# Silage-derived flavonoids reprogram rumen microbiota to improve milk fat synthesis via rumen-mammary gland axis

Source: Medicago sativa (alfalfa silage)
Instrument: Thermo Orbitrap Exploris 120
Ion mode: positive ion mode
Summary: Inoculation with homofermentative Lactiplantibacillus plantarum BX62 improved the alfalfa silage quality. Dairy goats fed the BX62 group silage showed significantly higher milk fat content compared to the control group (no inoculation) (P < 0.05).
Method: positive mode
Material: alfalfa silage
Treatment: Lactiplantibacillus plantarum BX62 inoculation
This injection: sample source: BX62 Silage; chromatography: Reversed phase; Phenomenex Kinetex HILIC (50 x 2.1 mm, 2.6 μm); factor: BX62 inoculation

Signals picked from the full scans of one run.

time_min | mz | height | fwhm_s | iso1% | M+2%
2.81 | 322.1651 | 1.8e6 | 3 | - | -
2.81 | 663.1907 | 1.7e6 | 6 | 35 | -
2.81 | 260.0894 | 1.7e6 | 5 | - | -
2.81 | 411.0695 | 1.7e6 | 4 | - | -
2.82 | 267.1569 | 4.8e6 | 4 | 11 | -
2.82 | 318.1814 | 2.5e6 | 4 | 22 | -
2.82 | 237.1098 | 1.7e6 | 3 | - | -
2.82 | 250.1299 | 1.5e6 | 4 | - | -
2.82 | 376.1985 | 3.3e6 | 5 | 22 | -
2.82 | 171.1379 | 1.7e6 | 5 | - | -
2.82 | 302.1964 | 1.2e6 | 3 | - | -
2.83 | 208.0969 | 6.9e6 | 4 | 11 | -
2.83 | 257.0997 | 6.0e6 | 3 | 10 | -
2.83 | 230.0788 | 4.0e6 | 4 | 13 | -
2.83 | 120.0807 | 1.6e6 | 6 | - | -
2.83 | 230.1023 | 1.6e6 | 5 | - | -
2.83 | 194.0812 | 1.6e6 | 3 | - | -
2.83 | 501.1739 | 1.3e6 | 3 | - | -
2.84 | 510.1796 | 2.3e6 | 5 | 28 | -
2.84 | 436.2121 | 1.8e6 | 4 | - | -
2.84 | 374.2177 | 1.8e6 | 3 | - | -
2.84 | 361.1399 | 1.6e6 | 4 | - | -
2.84 | 242.1752 | 5.0e6 | 3 | 16 | -
2.84 | 338.1634 | 1.8e6 | 4 | - | -
2.84 | 287.1472 | 1.6e6 | 5 | - | -
2.84 | 163.0753 | 1.4e6 | 9 | - | -
2.85 | 239.0891 | 5.9e6 | 7 | 11 | 8
2.85 | 621.2163 | 1.9e6 | 3 | 34 | -
2.85 | 167.1066 | 1.4e6 | 5 | - | -
2.86 | 307.1290 | 8.9e6 | 4 | 16 | -
2.86 | 225.1098 | 8.4e6 | 3 | 10 | 28
2.86 | 409.1837 | 8.0e6 | 3 | 22 | -
2.86 | 404.2284 | 7.2e6 | 3 | 22 | -
2.86 | 158.1175 | 6.0e6 | 5 | 10 | -
2.86 | 248.0920 | 4.5e6 | 5 | 17 | -
2.86 | 487.2155 | 2.3e6 | 3 | 24 | -
2.86 | 425.1574 | 2.2e6 | 3 | 24 | -
2.86 | 242.0790 | 2.1e6 | 5 | - | -
2.86 | 793.2556 | 1.7e6 | 3 | 38 | -
2.86 | 303.0426 | 1.4e6 | 3 | - | -
2.86 | 379.1506 | 1.4e6 | 4 | - | -
2.86 | 471.0910 | 1.3e6 | 3 | - | -
2.86 | 202.0863 | 1.3e6 | 5 | - | -
2.86 | 429.1522 | 1.3e6 | 5 | - | -
2.86 | 429.2355 | 1.3e6 | 3 | - | -
2.86 | 482.2605 | 1.2e6 | 3 | - | -
2.86 | 292.1909 | 7.7e6 | 6 | 18 | -
2.86 | 211.1323 | 7.3e6 | 5 | 13 | -
2.86 | 463.1240 | 4.9e6 | 3 | 23 | -
2.86 | 109.1011 | 4.4e6 | 3 | - | -
2.86 | 304.0583 | 3.1e6 | 5 | - | -
2.86 | 251.1255 | 2.5e6 | 4 | - | -
2.86 | 317.1001 | 2.3e6 | 3 | - | -
2.86 | 193.1223 | 2.2e6 | 4 | - | -
2.86 | 279.1439 | 1.9e6 | 3 | - | -
2.86 | 389.1212 | 1.8e6 | 3 | - | -
2.86 | 261.1333 | 1.7e6 | 3 | - | -
2.86 | 431.1700 | 1.7e6 | 4 | 27 | -
2.86 | 122.0270 | 1.6e6 | 3 | - | -
2.86 | 299.1127 | 1.4e6 | 4 | - | -
2.86 | 471.1630 | 1.4e6 | 3 | - | -
2.86 | 322.0375 | 1.3e6 | 3 | - | -
2.86 | 454.1500 | 1.2e6 | 3 | - | -
2.87 | 475.1581 | 7.3e6 | 2 | 24 | -
2.87 | 225.0759 | 3.9e6 | 3 | - | -
2.87 | 167.0702 | 3.4e6 | 4 | 13 | -
2.87 | 321.0947 | 3.4e6 | 3 | 17 | -
2.87 | 229.1434 | 2.1e6 | 4 | - | -
2.87 | 332.2221 | 1.9e6 | 6 | 21 | -
2.87 | 503.1909 | 1.8e6 | 3 | 30 | -
2.87 | 471.1261 | 1.6e6 | 5 | - | -
2.87 | 265.0474 | 1.3e6 | 3 | - | -
2.87 | 340.2483 | 1.2e6 | 7 | - | -
2.88 | 269.1361 | 3.5e6 | 6 | - | -
2.88 | 172.1331 | 1.8e6 | 6 | - | -
2.88 | 538.2297 | 1.7e6 | 3 | 26 | -
2.88 | 210.1100 | 1.6e6 | 3 | - | -
2.88 | 543.1845 | 1.3e6 | 3 | 32 | -
2.88 | 185.0807 | 4.2e6 | 3 | - | -
2.88 | 141.0909 | 3.3e6 | 3 | - | -
2.88 | 316.1292 | 3.3e6 | 5 | 16 | -
2.88 | 393.2043 | 2.4e6 | 4 | 42 | -
2.89 | 263.1254 | 3.8e6 | 3 | - | -
2.89 | 785.4020 | 3.4e6 | 3 | 44 | -
2.89 | 311.1831 | 2.9e6 | 5 | - | -
2.89 | 409.1110 | 2.6e6 | 5 | 19 | -
2.89 | 443.1317 | 1.9e6 | 4 | - | -
2.89 | 801.3969 | 8.3e6 | 3 | 42 | 15
2.89 | 591.2055 | 6.9e6 | 3 | 32 | -
2.89 | 401.2018 | 5.1e6 | 3 | 44 | -
2.89 | 191.1430 | 2.7e6 | 4 | - | -
2.89 | 223.0601 | 2.2e6 | 3 | - | -
2.89 | 510.1995 | 1.9e6 | 3 | - | -
2.89 | 323.1273 | 1.6e6 | 4 | - | -
2.89 | 586.2503 | 1.6e6 | 3 | - | -
2.89 | 276.0544 | 1.5e6 | 3 | - | -
2.89 | 434.2025 | 1.3e6 | 3 | - | -
2.89 | 431.1020 | 1.2e6 | 2 | - | -
2.90 | 359.1491 | 9.1e6 | 4 | 25 | -
2.90 | 365.1708 | 4.5e6 | 3 | 20 | -
2.90 | 292.0267 | 4.2e6 | 3 | - | -
2.90 | 415.1146 | 3.6e6 | 3 | 23 | 24
2.90 | 311.1281 | 3.4e6 | 4 | 21 | -
2.90 | 319.1176 | 2.9e6 | 3 | 17 | -
2.90 | 595.2157 | 2.5e6 | 4 | 30 | -
2.90 | 387.1537 | 2.2e6 | 2 | - | -
2.90 | 542.2135 | 1.6e6 | 3 | - | -
2.90 | 333.0532 | 1.6e6 | 3 | - | -
2.90 | 262.1110 | 1.4e6 | 4 | - | -
2.90 | 218.1750 | 1.3e6 | 3 | - | -
2.90 | 149.0960 | 1.3e6 | 4 | - | -
2.91 | 304.1292 | 7.0e6 | 3 | 15 | -
2.91 | 213.1460 | 3.3e6 | 3 | - | -
2.91 | 314.1112 | 2.5e6 | 3 | - | -
2.91 | 191.1641 | 2.4e6 | 3 | - | -
2.91 | 260.1028 | 1.4e6 | 3 | - | -
2.91 | 193.0495 | 9.3e6 | 3 | 10 | -
2.91 | 360.2029 | 7.0e6 | 3 | 18 | -
2.91 | 246.1159 | 3.2e6 | 3 | - | -
2.91 | 609.1954 | 2.1e6 | 3 | 37 | -
2.91 | 394.1855 | 1.7e6 | 3 | - | -
2.91 | 102.0337 | 1.3e6 | 67 | - | -
2.91 | 155.1429 | 1.3e6 | 3 | - | -
2.92 | 697.2723 | 5.7e6 | 5 | 36 | -
2.92 | 179.1065 | 2.8e6 | 3 | - | -
2.92 | 348.2746 | 2.8e6 | 4 | 20 | -
2.92 | 345.1435 | 1.6e6 | 3 | - | -
2.92 | 329.1714 | 1.3e6 | 4 | - | -
2.92 | 1035.2250 | 1.2e6 | 4 | - | -
2.93 | 313.1986 | 6.2e6 | 3 | 15 | -
2.93 | 237.1098 | 3.7e6 | 3 | - | -
2.93 | 257.1362 | 2.6e6 | 4 | - | -
2.93 | 323.1600 | 2.3e6 | 3 | 27 | -
2.93 | 481.1860 | 1.5e6 | 4 | - | -
2.93 | 498.2721 | 1.3e6 | 3 | - | -
2.93 | 218.0124 | 1.3e6 | 6 | - | -
2.93 | 369.1310 | 1.2e6 | 3 | - | -
2.93 | 401.1576 | 8.7e6 | 4 | 23 | -
2.93 | 327.1228 | 6.4e6 | 3 | 22 | -
2.93 | 355.1178 | 5.0e6 | 3 | 22 | -
2.93 | 233.9848 | 4.6e6 | 5 | - | -
2.93 | 350.1631 | 4.0e6 | 5 | 14 | -
2.93 | 408.1654 | 3.7e6 | 4 | - | -
2.93 | 711.2879 | 3.1e6 | 7 | 44 | 19
2.93 | 273.1674 | 3.0e6 | 4 | - | -
2.93 | 297.1121 | 2.9e6 | 3 | - | -
2.93 | 309.1112 | 2.7e6 | 3 | 20 | -
2.93 | 223.1329 | 2.6e6 | 7 | - | -
2.93 | 343.1175 | 2.6e6 | 3 | 23 | -
2.93 | 322.1319 | 2.0e6 | 5 | - | -
2.93 | 345.1922 | 1.9e6 | 3 | - | -
2.93 | 411.0902 | 1.9e6 | 4 | - | -
2.93 | 406.1349 | 1.3e6 | 3 | - | -
2.94 | 331.1541 | 4.6e6 | 4 | - | -
2.94 | 429.0950 | 3.3e6 | 3 | 23 | -
2.94 | 382.2089 | 2.5e6 | 3 | - | -
2.94 | 577.2048 | 2.4e6 | 4 | 32 | -
2.94 | 220.0968 | 1.9e6 | 8 | - | -
2.94 | 273.1120 | 1.3e6 | 5 | - | -
2.94 | 201.0545 | 1.3e6 | 4 | - | -
2.95 | 355.2229 | 7.6e6 | 3 | 19 | -
2.95 | 366.0975 | 2.2e6 | 3 | - | -
2.95 | 380.1740 | 2.2e6 | 4 | - | -
2.95 | 362.1632 | 2.1e6 | 3 | - | -
2.95 | 439.3170 | 2.0e6 | 6 | 24 | -
2.95 | 537.2122 | 1.5e6 | 7 | 36 | -
2.95 | 1005.2143 | 1.5e6 | 5 | 44 | -
2.95 | 567.2209 | 1.4e6 | 5 | 35 | -
2.95 | 236.1129 | 1.4e6 | 5 | - | -
2.95 | 373.2335 | 6.1e6 | 3 | 22 | -
2.95 | 625.2262 | 5.5e6 | 5 | 34 | -
2.95 | 241.0683 | 3.0e6 | 6 | - | -
2.95 | 247.1304 | 2.5e6 | 3 | - | -
2.95 | 366.1582 | 2.1e6 | 4 | - | -
2.95 | 276.0632 | 1.9e6 | 4 | - | -
2.95 | 352.1656 | 1.8e6 | 3 | - | -
2.95 | 367.1976 | 1.7e6 | 3 | - | -
2.95 | 291.1704 | 1.6e6 | 3 | - | -
2.95 | 269.1728 | 1.4e6 | 5 | - | -
2.95 | 620.2709 | 1.3e6 | 5 | - | -
2.95 | 382.1760 | 1.3e6 | 2 | - | -
2.96 | 459.2452 | 5.8e6 | 4 | 21 | -
2.96 | 248.1315 | 5.0e6 | 3 | 11 | -
2.96 | 192.1018 | 5.0e6 | 4 | 13 | -
2.96 | 379.1505 | 2.7e6 | 3 | - | -
2.96 | 639.2047 | 2.2e6 | 6 | 44 | 35
2.96 | 120.0806 | 1.8e6 | 5 | - | -
2.96 | 328.1212 | 1.7e6 | 2 | - | -
2.96 | 415.1347 | 1.7e6 | 4 | - | -
2.96 | 280.1404 | 1.4e6 | 3 | - | -
2.96 | 415.1486 | 1.4e6 | 3 | - | -
2.96 | 303.0500 | 1.3e6 | 3 | - | -
2.96 | 185.5390 | 1.3e6 | 6 | - | -
2.96 | 465.1035 | 1.3e6 | 3 | - | -
2.97 | 330.0981 | 4.0e6 | 9 | - | -
2.97 | 459.1627 | 3.0e6 | 3 | 28 | -
2.97 | 412.2194 | 2.1e6 | 3 | - | -
2.97 | 272.1429 | 1.6e6 | 3 | - | -
2.97 | 345.1330 | 1.6e6 | 5 | - | -
2.97 | 975.2040 | 1.5e6 | 4 | 58 | -
2.97 | 221.0783 | 1.4e6 | 5 | - | -
2.97 | 350.2325 | 1.3e6 | 5 | - | -
2.97 | 417.1545 | 9.1e6 | 3 | 24 | -
2.97 | 219.1014 | 8.3e6 | 3 | 13 | -
2.97 | 241.1045 | 5.2e6 | 3 | - | -
2.97 | 307.0926 | 4.2e6 | 7 | 18 | -
2.97 | 199.0965 | 3.0e6 | 5 | - | -
2.97 | 440.2280 | 2.1e6 | 3 | 23 | -
2.97 | 679.2606 | 1.6e6 | 5 | 44 | -
2.97 | 159.0439 | 1.4e6 | 3 | - | -
2.98 | 329.0536 | 8.4e6 | 6 | 18 | 9
2.98 | 273.0870 | 6.8e6 | 7 | 16 | -
2.98 | 214.1801 | 4.9e6 | 4 | 11 | -
2.98 | 393.1658 | 2.7e6 | 3 | - | -
2.98 | 445.1835 | 2.3e6 | 3 | 24 | -
2.98 | 303.1219 | 1.9e6 | 6 | - | -
2.98 | 263.1275 | 1.8e6 | 3 | - | -
2.98 | 364.1789 | 1.3e6 | 4 | - | -
2.98 | 603.1709 | 1.3e6 | 4 | 36 | -
2.99 | 308.1162 | 6.1e6 | 9 | 13 | -
2.99 | 377.1709 | 5.0e6 | 3 | 19 | -
2.99 | 399.1549 | 2.8e6 | 3 | 20 | -
2.99 | 593.2021 | 1.9e6 | 3 | 40 | -
2.99 | 165.0909 | 1.3e6 | 3 | - | -
2.99 | 538.2869 | 1.2e6 | 3 | - | -
2.99 | 320.1526 | 9.1e6 | 3 | 14 | -
2.99 | 195.1379 | 8.7e6 | 3 | 12 | -
2.99 | 231.1591 | 7.6e6 | 3 | 13 | -
2.99 | 550.2433 | 4.4e6 | 4 | 34 | -
2.99 | 188.0704 | 3.3e6 | 7 | - | -
2.99 | 79.0416 | 2.7e6 | 121 | - | -
2.99 | 167.1429 | 2.5e6 | 5 | - | -
2.99 | 535.1968 | 2.0e6 | 3 | 37 | -
2.99 | 245.1284 | 1.9e6 | 3 | - | -
2.99 | 364.1425 | 1.9e6 | 4 | - | -
2.99 | 301.1757 | 1.9e6 | 4 | - | -
2.99 | 177.1273 | 1.8e6 | 4 | - | -
2.99 | 219.0763 | 1.7e6 | 3 | - | -
2.99 | 174.0549 | 1.6e6 | 3 | - | -
2.99 | 251.1026 | 1.5e6 | 3 | - | -
2.99 | 477.1883 | 1.4e6 | 6 | - | -
2.99 | 553.2070 | 1.3e6 | 7 | - | -
3.00 | 287.1257 | 4.6e6 | 4 | - | -
3.00 | 247.1077 | 3.3e6 | 4 | - | -
3.00 | 269.0897 | 1.5e6 | 4 | - | -
3.01 | 206.0811 | 4.1e6 | 4 | 14 | -
3.01 | 177.0545 | 2.2e6 | 8 | - | -
3.01 | 193.0859 | 2.1e6 | 9 | - | -
3.01 | 348.2170 | 2.0e6 | 5 | - | -
3.01 | 188.2008 | 1.9e6 | 4 | - | -
3.01 | 493.1342 | 1.8e6 | 3 | - | -
3.01 | 181.0860 | 1.8e6 | 4 | - | -
3.01 | 389.1597 | 1.7e6 | 4 | - | -
3.01 | 361.1397 | 1.2e6 | 4 | - | -
3.01 | 309.0870 | 1.2e6 | 5 | - | -
3.01 | 173.1324 | 4.9e6 | 5 | 15 | -
3.01 | 223.0940 | 4.0e6 | 3 | - | -
3.01 | 344.2080 | 3.9e6 | 3 | 16 | -
3.01 | 445.1264 | 3.6e6 | 3 | 22 | 103
3.01 | 201.1121 | 3.4e6 | 3 | - | -
3.01 | 625.1408 | 3.3e6 | 3 | 34 | -
3.01 | 227.0914 | 1.7e6 | 4 | - | -
3.01 | 169.1222 | 1.6e6 | 5 | - | -
3.01 | 287.0551 | 1.4e6 | 3 | - | -
3.01 | 647.1224 | 1.3e6 | 3 | - | -
3.01 | 344.2431 | 1.3e6 | 5 | - | -
3.01 | 482.2865 | 1.3e6 | 8 | - | -
3.01 | 835.3169 | 1.3e6 | 2 | 50 | -
3.02 | 348.1476 | 6.0e6 | 3 | 17 | -
3.02 | 659.3557 | 4.1e6 | 4 | 40 | -
3.02 | 200.2008 | 3.8e6 | 5 | - | -
3.02 | 522.2913 | 2.6e6 | 3 | 27 | -
3.02 | 435.1650 | 2.3e6 | 7 | 27 | -
3.02 | 643.2390 | 1.4e6 | 3 | - | -
3.03 | 396.2245 | 3.9e6 | 3 | 18 | -
3.03 | 133.1011 | 2.4e6 | 7 | - | -
3.03 | 390.2137 | 2.3e6 | 4 | - | -
3.03 | 143.1066 | 1.8e6 | 6 | - | -
3.03 | 269.1361 | 1.8e6 | 7 | - | -
3.03 | 163.1480 | 1.7e6 | 4 | - | -
3.03 | 111.1167 | 1.3e6 | 5 | - | -
3.03 | 211.0965 | 1.2e6 | 3 | - | -
3.03 | 785.4018 | 8.8e6 | 4 | 44 | 15
3.03 | 322.1683 | 4.6e6 | 3 | - | -
3.03 | 393.2043 | 4.5e6 | 4 | 44 | -
3.03 | 249.1121 | 4.5e6 | 3 | 14 | -
3.03 | 311.1619 | 3.1e6 | 7 | 18 | -
3.03 | 216.1957 | 2.9e6 | 5 | - | -
3.03 | 305.1496 | 2.8e6 | 3 | 20 | -
3.03 | 431.1688 | 2.4e6 | 3 | 31 | -
3.03 | 268.1177 | 1.8e6 | 4 | - | -
3.03 | 354.2640 | 1.6e6 | 4 | - | -
3.03 | 201.1638 | 1.5e6 | 8 | - | -
3.03 | 149.0960 | 1.4e6 | 5 | - | -
3.03 | 431.2502 | 1.4e6 | 3 | - | -
3.03 | 327.1321 | 1.3e6 | 3 | - | -
3.04 | 525.1605 | 8.5e6 | 3 | 28 | 16
3.04 | 547.1425 | 5.3e6 | 3 | 27 | -
3.04 | 85.0759 | 3.4e6 | 5 | - | -
3.04 | 296.1478 | 1.4e6 | 3 | - | -
3.04 | 813.2215 | 2.3e6 | 6 | 36 | -
3.04 | 316.2118 | 2.3e6 | 3 | - | -
3.04 | 307.1653 | 1.8e6 | 3 | - | -
3.05 | 346.1873 | 6.5e6 | 3 | 19 | -
3.05 | 187.1327 | 3.5e6 | 3 | - | -
3.05 | 443.1312 | 3.3e6 | 3 | 20 | -
3.05 | 209.1147 | 3.0e6 | 3 | - | -
3.05 | 285.1310 | 1.8e6 | 3 | - | -
3.05 | 505.1914 | 1.5e6 | 3 | - | -
3.05 | 457.1684 | 1.2e6 | 4 | - | -
3.06 | 695.2927 | 7.7e6 | 3 | 39 | 9
3.06 | 460.2731 | 7.6e6 | 7 | 26 | -
3.06 | 219.1743 | 7.1e6 | 8 | 15 | -
3.06 | 499.1238 | 6.4e6 | 3 | 29 | -
3.06 | 283.1516 | 4.8e6 | 4 | 14 | -
3.06 | 247.1304 | 4.0e6 | 3 | - | -
3.06 | 363.1913 | 2.5e6 | 3 | - | -
3.06 | 285.1674 | 2.4e6 | 5 | - | -
3.06 | 350.2902 | 2.2e6 | 3 | - | -
3.06 | 278.1961 | 1.7e6 | 3 | - | -
3.06 | 515.2122 | 1.5e6 | 3 | - | -
3.06 | 264.1593 | 1.3e6 | 3 | - | -
3.06 | 189.1273 | 7.3e6 | 3 | 14 | -
3.06 | 237.1849 | 5.8e6 | 9 | 19 | -
3.06 | 227.1641 | 5.6e6 | 5 | 15 | -
3.06 | 517.1344 | 4.9e6 | 3 | 29 | -
3.06 | 613.2285 | 4.2e6 | 3 | 37 | -
3.06 | 373.2222 | 3.3e6 | 3 | - | -
3.06 | 375.1554 | 2.7e6 | 3 | - | -
3.06 | 527.2468 | 2.7e6 | 9 | 26 | -
3.06 | 539.1164 | 2.7e6 | 3 | 25 | -
3.06 | 343.1290 | 2.3e6 | 3 | - | -
3.06 | 718.2518 | 1.8e6 | 4 | 45 | -
3.06 | 394.2093 | 1.6e6 | 10 | - | -
3.06 | 382.2090 | 1.5e6 | 3 | - | -
3.06 | 775.2941 | 1.4e6 | 4 | 39 | -
3.06 | 264.1265 | 1.3e6 | 4 | - | -
3.07 | 889.2035 | 4.1e6 | 3 | 44 | -
3.07 | 526.2173 | 2.2e6 | 3 | 26 | -
3.07 | 347.1238 | 2.0e6 | 4 | - | -
3.07 | 466.2226 | 1.7e6 | 4 | - | -
3.07 | 279.1703 | 1.6e6 | 3 | - | -
3.07 | 457.1478 | 1.6e6 | 4 | 30 | -
3.07 | 505.2646 | 1.3e6 | 4 | - | -
3.07 | 322.1320 | 1.3e6 | 4 | - | -
3.08 | 357.1332 | 4.1e6 | 3 | 20 | -
3.08 | 277.1182 | 3.1e6 | 3 | - | -
3.08 | 281.1745 | 2.3e6 | 4 | - | -
3.08 | 311.1829 | 2.1e6 | 7 | - | -
3.08 | 444.2606 | 1.4e6 | 5 | - | -
3.08 | 239.1254 | 1.3e6 | 9 | - | -
3.08 | 525.2312 | 1.2e6 | 8 | - | -
3.08 | 380.1930 | 8.7e6 | 3 | 16 | -
3.08 | 207.0651 | 8.5e6 | 3 | 11 | -
3.08 | 179.0702 | 4.6e6 | 3 | - | -
3.08 | 339.1780 | 4.5e6 | 5 | 12 | -
3.08 | 415.1750 | 3.4e6 | 4 | 26 | -
3.08 | 655.2367 | 2.5e6 | 5 | 33 | -
3.08 | 227.1266 | 2.1e6 | 6 | - | -
3.08 | 263.1641 | 2.1e6 | 4 | - | -
3.08 | 203.1041 | 2.0e6 | 3 | - | -
3.08 | 163.1116 | 1.9e6 | 3 | - | -
3.09 | 579.2208 | 5.6e6 | 5 | 33 | -
3.09 | 574.2654 | 2.7e6 | 4 | 38 | -
3.09 | 107.0854 | 2.5e6 | 3 | - | -
3.09 | 489.1372 | 1.6e6 | 3 | - | -
3.09 | 137.0960 | 1.6e6 | 4 | - | -
3.10 | 375.1438 | 5.3e6 | 3 | 20 | -
3.10 | 397.1258 | 4.4e6 | 3 | 23 | -
3.10 | 355.2229 | 3.3e6 | 3 | 18 | -
3.10 | 472.2119 | 2.3e6 | 6 | 31 | -
3.10 | 411.1628 | 1.9e6 | 4 | - | -
3.10 | 688.2421 | 2.4e6 | 5 | 40 | -
3.10 | 406.2076 | 1.9e6 | 5 | - | -
3.10 | 572.2496 | 1.6e6 | 4 | 33 | -
3.10 | 335.1462 | 1.6e6 | 3 | - | -
3.11 | 225.1485 | 6.0e6 | 4 | 13 | -
3.11 | 323.1278 | 5.7e6 | 5 | 21 | -
3.11 | 537.2134 | 3.4e6 | 3 | 32 | -
3.11 | 577.2054 | 2.3e6 | 4 | 33 | -
3.11 | 419.2904 | 2.2e6 | 9 | 29 | -
3.11 | 278.1607 | 1.7e6 | 3 | - | -
3.11 | 365.1821 | 1.7e6 | 3 | - | -
3.11 | 269.1747 | 1.4e6 | 4 | - | -
3.11 | 427.1367 | 5.5e6 | 3 | 22 | -
3.11 | 311.1390 | 4.1e6 | 3 | 23 | -
3.11 | 405.1546 | 3.3e6 | 3 | 20 | -
3.11 | 366.2141 | 3.2e6 | 3 | - | -
3.11 | 336.2032 | 2.7e6 | 3 | - | -
3.11 | 241.1047 | 2.6e6 | 4 | - | -
3.11 | 283.1153 | 2.4e6 | 3 | - | -
3.11 | 193.1586 | 2.2e6 | 8 | - | -
3.11 | 583.2181 | 1.9e6 | 4 | 37 | -
3.11 | 151.0752 | 1.9e6 | 3 | - | -
3.11 | 177.0909 | 1.5e6 | 3 | - | -
3.11 | 379.1502 | 1.5e6 | 3 | - | -
3.11 | 261.1332 | 1.4e6 | 3 | - | -
3.11 | 440.2074 | 1.4e6 | 3 | - | -
3.12 | 211.1692 | 4.1e6 | 3 | 20 | -
3.12 | 390.2852 | 2.2e6 | 4 | 25 | -
